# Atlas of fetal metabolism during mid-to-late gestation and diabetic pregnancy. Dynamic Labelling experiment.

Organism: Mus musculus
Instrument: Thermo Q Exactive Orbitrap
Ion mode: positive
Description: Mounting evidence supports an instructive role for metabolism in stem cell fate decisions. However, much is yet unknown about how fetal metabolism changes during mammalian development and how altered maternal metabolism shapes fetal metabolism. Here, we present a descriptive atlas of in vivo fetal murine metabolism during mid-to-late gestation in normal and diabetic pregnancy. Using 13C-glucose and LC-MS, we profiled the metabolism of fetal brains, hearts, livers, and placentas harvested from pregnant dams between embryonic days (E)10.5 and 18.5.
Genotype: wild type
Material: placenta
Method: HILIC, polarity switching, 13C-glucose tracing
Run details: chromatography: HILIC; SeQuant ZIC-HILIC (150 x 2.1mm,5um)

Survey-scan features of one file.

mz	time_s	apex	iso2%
133.1245	688	1.8e4	-
221.1583	688	1.7e4	-
319.1604	688	1.7e4	-
116.0982	688	1.4e4	-
112.1082	688	1.4e4	-
235.1362	688	1.2e4	-
374.9022	688	1.1e4	-
237.1429	688	9.5e3	-
238.1655	688	8.8e3	-
186.9117	688	8.4e3	-
302.9162	688	7.5e3	-
361.1527	688	6.9e3	-
330.0720	688	6.6e3	-
378.9005	688	6.4e3	-
236.1400	688	6.3e3	-
216.1224	688	6.3e3	-
199.1157	688	5.9e3	-
402.8750	688	5.8e3	-
335.1565	688	5.4e3	-
233.1491	691	1.1e5	-
239.1691	691	7.9e4	-
193.0944	691	4.2e4	-
144.9273	691	3.0e4	-
131.1178	691	2.3e4	-
318.9379	691	1.7e4	-
304.8987	691	1.6e4	-
244.9321	691	1.1e4	-
382.8754	691	1.1e4	-
355.1325	691	9.5e3	-
352.9204	691	9.0e3	-
242.9067	691	8.4e3	-
462.2463	691	8.3e3	-
257.9671	691	6.7e3	-
234.9170	691	6.6e3	-
180.9037	691	6.5e3	-
218.9359	691	5.4e3	-
297.9595	691	5.2e3	-
150.1123	691	5.1e3	-
152.0563	691	5.1e3	-
375.9362	691	5.0e3	-
468.2665	691	4.8e3	-
266.9138	691	4.3e3	-
202.0682	691	4.3e3	-
317.9414	691	4.2e3	-
201.1227	691	4.1e3	-
545.9785	695	4.7e4	-
250.0376	695	2.2e4	-
567.9603	695	1.9e4	-
396.9151	695	1.7e4	-
405.1984	695	1.5e4	-
233.9670	695	1.2e4	-
166.9746	695	1.0e4	-
209.0683	695	9.9e3	-
272.0191	695	7.3e3	-
395.9184	695	5.2e3	-
101.0712	695	3.4e3	-
311.9440	698	1.1e4	-
413.2117	698	1.1e4	-
256.9831	698	7.1e3	-
168.9458	698	6.1e3	-
335.1955	698	5.6e3	-
400.8860	698	5.0e3	-
136.1120	698	3.3e3	-
405.0081	701	2.9e4	-
274.9435	701	1.0e4	-
351.9364	701	8.8e3	-
322.9093	701	7.4e3	-
158.1650	701	4.5e3	-
260.1712	705	1.8e4	-
277.1789	705	5.0e3	-
130.0903	708	3.2e4	-
204.1340	708	2.9e4	-
123.5943	708	2.3e4	-
247.1779	708	2.1e4	-
369.1232	708	2.0e4	-
320.2172	708	1.5e4	-
163.1075	708	1.2e4	-
537.2098	708	1.0e4	-
119.0855	708	8.8e3	-
670.1010	708	6.8e3	-
147.1064	711	1.2e5	-
499.0786	711	7.4e4	-
114.0663	711	5.7e4	-
509.1942	711	5.6e4	-
147.1175	711	4.9e4	-
147.1049	711	4.5e4	-
521.0608	711	3.1e4	-
212.0810	711	3.1e4	-
402.1636	711	3.0e4	-
147.1029	711	2.5e4	-
311.0345	711	2.3e4	-
363.1153	711	1.8e4	-
275.2070	711	1.8e4	-
216.6316	711	1.7e4	-
531.1755	711	1.5e4	-
326.2373	711	1.2e4	-
173.0918	711	8.9e3	-
212.1640	711	8.0e3	-
113.0962	711	6.8e3	-
681.3545	711	6.4e3	-
293.2175	714	9.5e4	-
101.1076	714	9.0e4	-
212.0863	714	8.2e4	-
112.0759	714	8.1e4	-
185.0684	714	7.4e4	-
212.1053	714	7.2e4	-
207.0503	714	6.8e4	-
527.2504	714	6.1e4	-
213.0939	714	4.7e4	-
315.1995	714	3.9e4	-
413.1629	714	3.6e4	-
273.0678	714	2.8e4	-
463.2807	714	2.8e4	-
111.0919	714	2.5e4	-
337.1814	714	2.2e4	-
289.0527	714	2.2e4	-
375.1370	714	2.1e4	-
435.1450	714	1.5e4	-
170.0917	714	1.5e4	-
351.0448	714	1.4e4	-
285.0687	714	1.3e4	-
347.0733	714	1.2e4	-
85.0652	714	1.2e4	-
575.2643	714	1.2e4	-
189.0812	714	1.0e4	-
445.1191	714	6.8e3	-
117.0910	714	6.5e3	-
113.1186	714	6.2e3	-
321.2207	714	6.1e3	-
196.0801	714	6.0e3	-
200.1643	714	6.0e3	-
203.1066	714	4.9e3	-
174.1235	718	5.0e4	-
215.0940	718	4.2e4	-
128.0706	718	2.9e4	-
212.1083	718	2.6e4	-
152.0679	718	1.9e4	-
130.0943	718	1.6e4	-
369.0551	718	1.4e4	-
469.0141	718	1.4e4	-
479.1214	718	1.3e4	-
603.2313	718	1.2e4	-
714.7247	718	1.1e4	-
173.1090	718	1.1e4	-
416.0270	718	1.0e4	-
121.1012	718	9.2e3	-
423.1815	721	2.8e4	-
399.1555	721	1.4e4	-
225.0896	721	1.2e4	-
431.0105	721	1.0e4	-
173.1364	721	9.6e3	-
714.8076	721	9.5e3	-
354.0348	721	8.2e3	-
367.0298	721	6.1e3	-
231.0687	724	3.6e4	-
363.0456	724	2.7e4	-
385.0276	724	1.6e4	-
303.2130	724	1.0e4	-
247.0424	724	7.5e3	-
139.0752	724	7.5e3	-
83.0860	724	4.4e3	-
109.1014	728	5.3e4	-
72.0814	728	3.9e4	-
209.0683	728	7.4e3	-
70.0644	731	1.3e4	-
144.1381	731	5.3e3	-
96.0447	731	3.7e3	-
268.1034	734	7.9e3	-
135.0803	734	6.5e3	-
140.0816	734	5.2e3	-
175.1289	737	6.4e4	-
175.1069	737	5.2e4	-
175.1030	737	2.9e4	-
222.1121	737	1.0e4	-
175.1512	737	9.4e3	-
175.3038	737	8.5e3	-
180.9037	737	8.2e3	-
135.1167	737	6.9e3	-
171.1529	737	6.0e3	-
155.0700	737	6.0e3	-
155.9901	737	5.6e3	-
163.0388	737	5.2e3	-
156.1099	737	5.0e3	-
179.0897	741	8.8e4	-
157.1082	741	8.1e4	-
371.2116	741	6.5e4	-
178.1288	741	5.9e4	-
219.1083	741	4.5e4	-
213.0743	741	4.2e4	-
235.0563	741	3.5e4	-
349.2296	741	3.2e4	-
114.1026	741	3.2e4	-
253.0957	741	2.8e4	-
393.1929	741	2.5e4	-
241.0639	741	2.3e4	-
180.0736	741	2.2e4	-
179.1321	741	1.7e4	-
408.1870	741	1.6e4	-
391.0510	741	1.4e4	-
87.0787	741	1.2e4	-
317.0588	741	1.2e4	-
98.0603	741	1.1e4	-
710.2188	741	1.1e4	-
73.0632	741	1.1e4	-
259.0749	741	1.0e4	-
180.1014	741	6.4e3	-
156.1382	741	6.2e3	-
163.0750	741	5.8e3	-
229.1989	741	5.7e3	-
185.1171	741	5.3e3	-
209.0595	741	5.1e3	-
183.1378	741	4.8e3	-
175.1249	744	1.0e5	-
70.0650	744	4.5e4	-
175.0941	744	1.6e4	-
131.1290	744	9.7e3	-
142.0262	744	9.6e3	-
157.1221	744	8.2e3	-
74.0235	744	7.4e3	-
187.1073	744	7.1e3	-
191.1637	744	6.9e3	-
185.1533	744	6.8e3	-
228.2315	744	6.6e3	-
198.1234	744	6.5e3	-
159.0762	744	6.0e3	-
303.9023	744	5.8e3	-
183.1011	744	5.8e3	-
137.0708	744	5.8e3	-
137.0248	744	5.1e3	-
308.2170	744	4.7e3	-
141.0657	744	4.6e3	-
116.0680	744	4.4e3	-
149.0262	744	4.2e3	-
89.0714	744	4.1e3	-
88.0761	747	9.2e4	-
175.1337	747	1.8e4	-
175.0906	747	1.8e4	-
144.6049	747	1.6e4	-
175.1454	747	1.5e4	-
161.0958	747	1.5e4	-
112.1081	747	1.4e4	-
252.1436	747	9.3e3	-
179.9901	747	5.9e3	-
317.9416	747	5.6e3	-
153.1019	747	4.8e3	-
103.9557	747	4.6e3	-
128.0818	747	4.3e3	-
401.2464	747	4.3e3	-
93.0702	751	5.5e3	-
508.0008	751	5.2e3	-
120.0809	751	4.8e3	-
168.1382	751	3.9e3	-
304.0653	754	7.3e4	-
366.0395	754	5.6e4	-
286.0549	754	3.1e4	-
276.0706	754	2.4e4	-
555.1450	754	2.4e4	-
388.0213	754	1.7e4	-
258.0601	754	1.4e4	-
168.0686	754	1.4e4	-
348.0708	754	9.4e3	-
176.9611	754	9.0e3	-
138.0548	754	7.9e3	-
338.9067	754	7.8e3	-
302.9162	754	5.9e3	-
88.0397	754	5.2e3	-
198.9433	754	4.7e3	-
189.1587	754	4.5e3	-
319.9374	754	4.3e3	-
112.1175	757	5.0e3	-
111.0919	757	4.5e3	-
258.1092	757	4.5e3	-
186.1851	757	4.4e3	-
218.1861	757	3.5e3	-
197.1277	757	3.3e3	-
189.1252	760	4.4e4	-
172.1078	760	4.2e4	-
189.1268	760	2.5e4	-
400.2216	760	2.5e4	-
189.1226	760	1.4e4	-
391.9595	760	1.2e4	-
112.0760	760	9.3e3	-
127.0866	760	6.2e3	-
148.0602	760	5.8e3	-
399.1432	760	5.4e3	-
124.0757	760	5.2e3	-
314.1783	760	4.6e3	-
454.8684	760	4.6e3	-
226.1069	760	4.2e3	-
277.1789	760	3.5e3	-
383.8752	760	3.4e3	-
190.1314	764	7.9e4	-
211.1163	764	4.0e4	-
233.0977	764	1.0e4	-
126.1025	764	1.0e4	-
313.9825	764	9.8e3	-
234.1331	764	6.2e3	-
199.1437	764	5.7e3	-
212.1274	764	5.1e3	-
256.2627	764	5.0e3	-
124.9375	764	4.9e3	-
116.1071	764	4.8e3	-
203.1835	764	4.2e3	-
204.0862	764	3.9e3	-
154.1224	767	4.4e3	-
434.0372	767	3.9e3	-
188.1753	767	3.6e3	-
332.1845	767	3.3e3	-
193.1583	770	6.3e3	-
380.8935	770	4.5e3	-
197.1534	770	4.3e3	-
277.9568	770	3.6e3	-
87.0445	770	2.7e3	-
318.9379	774	2.0e4	-
354.2092	774	3.6e3	-
236.9974	774	3.5e3	-
108.0446	774	3.0e3	-
324.8980	777	3.6e3	-
252.1625	780	5.6e4	-
112.1084	780	1.3e4	-
402.8749	780	4.3e3	-
221.0166	780	4.2e3	-
474.8917	780	4.1e3	-
262.1430	780	3.4e3	-
346.9809	780	3.1e3	-
276.9200	780	2.9e3	-
190.0498	784	5.7e3	-
101.0713	784	2.9e3	-
212.1140	787	3.9e3	-
398.8496	787	3.3e3	-
171.1203	787	3.1e3	-
396.9150	791	1.8e4	-
300.9278	791	8.9e3	-
118.0820	791	3.6e3	-
277.0941	791	3.1e3	-
193.0945	794	6.5e4	-
304.8987	794	1.8e4	-
252.0481	794	7.1e3	-
395.9185	794	5.7e3	-
166.1135	794	4.9e3	-
338.8688	794	4.4e3	-
438.8832	794	3.9e3	-
414.8759	794	3.7e3	-
153.0657	794	3.1e3	-
136.0868	794	3.0e3	-
109.1014	798	4.8e4	-
295.9719	798	5.2e3	-
309.1647	798	4.9e3	-
209.1536	798	2.8e3	-
119.0855	801	7.3e3	-
203.1501	801	4.3e3	-
335.9438	801	3.9e3	-
236.0808	801	3.0e3	-
251.0539	805	7.0e3	-
103.1233	805	5.7e3	-
118.0686	805	3.9e3	-
515.9855	805	3.3e3	-
169.1334	805	3.2e3	-
382.8756	808	1.7e4	-
212.0811	808	1.2e4	-
261.1204	808	1.2e4	-
112.1084	808	1.0e4	-
293.9334	808	8.9e3	-
188.1754	808	2.9e3	-
209.0684	812	1.8e4	-
170.1287	812	2.5e3	-
233.9670	815	2.7e4	-
311.9441	815	2.1e4	-
198.0007	815	1.7e4	-
280.9827	815	6.1e3	-
445.1632	815	4.7e3	-
556.8525	815	4.1e3	-
317.9332	815	3.8e3	-
287.2433	815	3.6e3	-
87.0557	815	3.4e3	-
353.9199	815	3.2e3	-
210.1852	815	3.1e3	-
130.1226	815	3.0e3	-
152.1068	815	3.0e3	-
81.0452	815	2.8e3	-
452.8793	819	1.5e4	-
375.9363	819	1.4e4	-
257.9671	819	1.3e4	-
174.0007	819	1.2e4	-
278.9023	819	1.2e4	-
256.9831	819	9.3e3	-
400.8857	819	7.3e3	-
234.0890	819	3.3e3	-
212.0616	819	3.3e3	-
112.1163	822	9.6e3	-
334.9102	822	6.6e3	-
118.0907	822	3.3e3	-
286.2733	822	2.6e3	-
214.1794	822	2.4e3	-
119.0854	826	6.0e3	-
194.0980	826	5.9e3	-
335.1567	826	4.6e3	-
224.1275	826	3.1e3	-
432.8863	826	2.7e3	-
191.1276	826	2.6e3	-
